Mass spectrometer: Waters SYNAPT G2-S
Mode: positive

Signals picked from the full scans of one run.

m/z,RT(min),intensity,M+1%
835.235,24.15,3.1e2,66
258.277,24.15,2.4e2,-
102.010,24.17,2.9e2,-
267.037,24.17,1.8e2,-
367.020,24.18,2.8e2,-
139.124,24.18,2.5e2,-
344.982,24.18,1.9e2,-
125.108,24.18,1.4e2,-
536.158,24.18,1.4e2,-
711.212,24.21,2.6e2,-
761.224,24.21,2.2e2,-
384.994,24.21,2.0e2,-
368.023,24.21,1.8e2,-
127.026,24.21,1.8e2,-
209.152,24.23,2.0e2,-
551.629,24.23,1.9e2,-
355.067,24.23,1.2e2,-
202.066,24.23,1.2e2,-
801.243,24.25,3.8e2,-
834.244,24.25,2.2e2,-
258.997,24.25,2.0e2,-
480.972,24.25,1.5e2,-
140.988,24.25,1.5e2,-
200.973,24.25,1.3e2,-
752.228,24.26,2.3e2,-
570.596,24.26,1.8e2,-
203.062,24.26,1.7e2,-
685.193,24.28,3.9e2,-
194.154,24.28,3.4e2,-
800.249,24.28,3.1e2,-
834.226,24.28,2.3e2,-
360.955,24.28,1.6e2,-
355.286,24.28,1.5e2,-
167.155,24.28,1.2e2,-
198.976,24.30,3.9e2,-
169.136,24.30,2.1e2,-
100.971,24.30,1.7e2,-
245.017,24.30,1.5e2,-
209.173,24.30,1.2e2,-
257.966,24.32,2.1e2,-
141.051,24.32,1.5e2,-
612.181,24.33,2.2e2,-
693.178,24.35,2.9e2,-
116.986,24.35,2.5e2,-
278.951,24.35,2.1e2,-
148.087,24.35,1.9e2,-
344.983,24.35,1.4e2,-
480.980,24.37,1.5e2,-
687.199,24.39,3.6e2,44
359.238,24.39,2.4e2,-
280.978,24.39,2.2e2,-
194.152,24.39,2.0e2,-
549.413,24.39,1.8e2,-
230.143,24.39,1.4e2,-
460.480,24.39,1.3e2,-
266.035,24.40,3.9e2,-
413.265,24.40,2.3e2,-
268.032,24.40,1.4e2,-
103.005,24.42,1.6e2,-
301.019,24.44,4.2e2,-
149.023,24.44,2.8e2,-
536.163,24.44,1.5e2,-
170.067,24.44,1.4e2,-
126.998,24.45,1.9e2,-
383.999,24.48,2.5e2,-
225.022,24.48,2.3e2,-
694.176,24.48,1.7e2,-
240.232,24.48,1.6e2,-
273.167,24.48,1.5e2,-
637.466,24.48,1.4e2,-
323.990,24.50,3.1e2,-
346.308,24.50,1.6e2,-
300.021,24.50,1.5e2,-
360.955,24.50,1.3e2,-
703.506,24.50,1.3e2,-
368.423,24.52,2.3e2,-
348.324,24.52,2.1e2,-
526.429,24.52,1.6e2,-
242.284,24.52,1.6e2,-
488.509,24.52,1.2e2,-
550.624,24.53,3.9e2,-
257.962,24.53,1.6e2,-
141.051,24.53,1.5e2,-
180.980,24.55,1.9e2,-
836.242,24.55,1.6e2,-
711.198,24.57,3.3e2,-
226.021,24.57,2.0e2,-
516.538,24.57,2.0e2,-
340.986,24.57,1.7e2,-
184.998,24.57,1.7e2,-
166.097,24.57,1.5e2,-
344.980,24.57,1.3e2,-
174.091,24.57,1.3e2,-
801.242,24.59,3.2e2,-
355.069,24.59,1.6e2,-
279.278,24.59,1.5e2,-
832.243,24.60,3.5e2,-
143.038,24.60,3.1e2,-
309.007,24.60,2.2e2,-
388.390,24.62,2.6e2,-
257.969,24.62,1.7e2,-
281.051,24.62,1.2e2,-
550.628,24.64,4.1e2,-
612.188,24.64,3.2e2,-
230.136,24.64,2.9e2,-
465.000,24.64,2.5e2,-
382.992,24.64,2.1e2,-
399.253,24.64,1.6e2,-
169.133,24.65,3.7e2,-
761.222,24.67,3.7e2,-
259.000,24.67,1.3e2,-
551.632,24.69,2.0e2,-
687.188,24.69,1.6e2,-
688.200,24.69,1.3e2,-
663.448,24.71,1.4e2,-
140.988,24.71,1.4e2,-
613.183,24.71,1.3e2,-
179.035,24.71,1.3e2,-
125.019,24.72,2.5e2,-
346.311,24.72,1.4e2,-
199.177,24.75,1.3e2,-
834.227,24.77,4.6e2,-
802.244,24.77,2.2e2,-
402.408,24.77,1.2e2,-
266.033,24.79,2.2e2,-
715.154,24.79,1.5e2,-
429.236,24.82,1.2e2,-
835.230,24.84,2.1e2,-
280.981,24.84,2.1e2,-
184.996,24.84,1.5e2,-
209.173,24.85,2.0e2,-
781.142,24.85,1.6e2,-
127.000,24.87,1.3e2,-
389.396,24.89,1.5e2,-
799.232,24.89,1.5e2,-
612.175,24.91,1.9e2,-
360.955,24.91,1.5e2,-
354.281,24.92,3.0e2,-
241.274,24.92,2.5e2,-
